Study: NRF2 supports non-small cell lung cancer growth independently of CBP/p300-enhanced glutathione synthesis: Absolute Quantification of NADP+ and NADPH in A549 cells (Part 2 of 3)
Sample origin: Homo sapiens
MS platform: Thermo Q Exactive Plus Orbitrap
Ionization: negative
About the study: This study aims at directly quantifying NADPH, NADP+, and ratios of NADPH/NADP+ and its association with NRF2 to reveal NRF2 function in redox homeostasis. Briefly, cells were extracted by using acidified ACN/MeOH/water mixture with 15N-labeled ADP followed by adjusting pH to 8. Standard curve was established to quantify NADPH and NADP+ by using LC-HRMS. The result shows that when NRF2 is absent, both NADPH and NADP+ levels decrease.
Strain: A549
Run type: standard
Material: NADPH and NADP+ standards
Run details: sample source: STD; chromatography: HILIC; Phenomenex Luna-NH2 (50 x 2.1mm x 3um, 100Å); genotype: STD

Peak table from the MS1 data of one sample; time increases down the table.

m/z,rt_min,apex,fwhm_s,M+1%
76.970,7.16,3.0e5,2,-
142.017,7.16,4.0e4,3,-
216.976,7.16,2.9e4,5,-
94.981,7.18,1.1e6,2,-
132.982,7.18,4.6e5,7,2
172.966,7.18,6.5e4,4,-
141.012,7.19,3.1e5,12,-
83.025,7.19,2.1e5,9,-
202.030,7.19,2.9e4,3,-
141.006,7.20,5.7e4,4,-
216.983,7.20,5.2e4,3,-
94.981,7.22,1.2e6,3,-
73.030,7.22,4.2e5,6,-
76.970,7.22,3.2e5,3,-
156.944,7.23,1.0e6,4,-
172.951,7.23,7.2e4,6,-
61.988,7.23,9.6e5,7,-
172.966,7.24,6.2e4,4,-
155.947,7.25,1.5e6,2,-
216.979,7.26,2.9e4,3,-
132.982,7.26,4.3e5,4,-
141.012,7.26,3.0e5,5,-
116.929,7.26,2.3e5,63,-
61.988,7.27,1.0e6,5,-
155.947,7.28,1.5e6,2,-
243.033,7.29,4.6e4,4,-
94.981,7.31,1.1e6,3,-
73.030,7.31,4.1e5,3,-
76.970,7.31,3.1e5,5,-
172.950,7.31,7.7e4,7,-
141.012,7.31,3.1e5,10,-
154.941,7.32,1.3e5,12,-
172.966,7.33,6.5e4,2,-
156.944,7.35,1.1e6,4,-
61.988,7.35,9.7e5,3,-
68.996,7.35,1.2e5,75,-
132.982,7.35,4.7e5,4,2
216.978,7.35,3.5e4,13,-
216.973,7.35,2.7e4,3,-
94.981,7.37,1.1e6,5,-
175.043,7.37,1.0e6,10,-
141.023,7.37,2.9e5,110,-
172.966,7.37,7.0e4,4,-
142.017,7.38,9.3e4,8,-
132.982,7.39,4.5e5,3,-
365.054,7.39,1.3e5,385,-
61.988,7.39,1.0e6,1,-
76.970,7.39,3.3e5,4,-
141.030,7.39,4.2e4,5,-
172.951,7.40,8.0e4,9,-
216.982,7.40,3.8e4,10,-
217.026,7.40,3.4e4,6,-
299.013,7.40,3.2e4,7,-
156.944,7.41,8.8e5,1,-
141.012,7.41,3.0e5,11,-
243.368,7.41,2.7e4,4,-
143.021,7.41,3.1e5,7,-
217.033,7.41,2.7e4,9,-
94.981,7.42,1.1e6,3,-
172.966,7.42,6.9e4,3,-
216.986,7.43,6.6e4,24,-
141.028,7.43,4.4e4,14,-
172.968,7.43,3.0e4,2,-
155.947,7.44,1.5e6,2,-
142.017,7.44,1.6e5,4,-
175.043,7.45,1.0e6,7,-
61.988,7.45,9.9e5,3,-
76.970,7.45,3.0e5,2,-
156.944,7.46,1.1e6,3,-
172.950,7.46,7.7e4,12,-
143.021,7.46,2.9e5,5,-
94.981,7.47,1.1e6,4,-
141.013,7.47,2.8e5,2,-
61.988,7.48,9.9e5,2,-
202.030,7.48,2.7e4,3,-
73.030,7.50,4.1e5,2,-
172.965,7.50,6.1e4,6,-
141.012,7.50,3.0e5,6,-
154.942,7.50,1.3e5,3,-
216.973,7.50,2.8e4,4,-
132.982,7.51,4.7e5,7,-
154.956,7.52,9.1e4,3,-
154.958,7.52,3.3e4,3,-
156.944,7.52,1.1e6,2,-
142.017,7.52,4.0e5,5,-
120.022,7.53,4.2e5,2,-
332.982,7.53,4.7e4,79,-
375.996,7.54,1.4e5,375,-
138.988,7.54,4.5e4,282,-
94.981,7.55,1.1e6,5,-
61.988,7.55,1.0e6,4,-
73.030,7.55,4.2e5,4,-
156.944,7.56,1.1e6,1,-
172.966,7.56,7.6e4,6,-
546.020,7.56,2.7e4,3,-
175.043,7.56,9.5e5,2,-
142.017,7.56,5.3e5,2,-
132.982,7.56,4.6e5,6,3
141.012,7.57,3.0e5,7,-
285.041,7.57,2.7e5,13,-
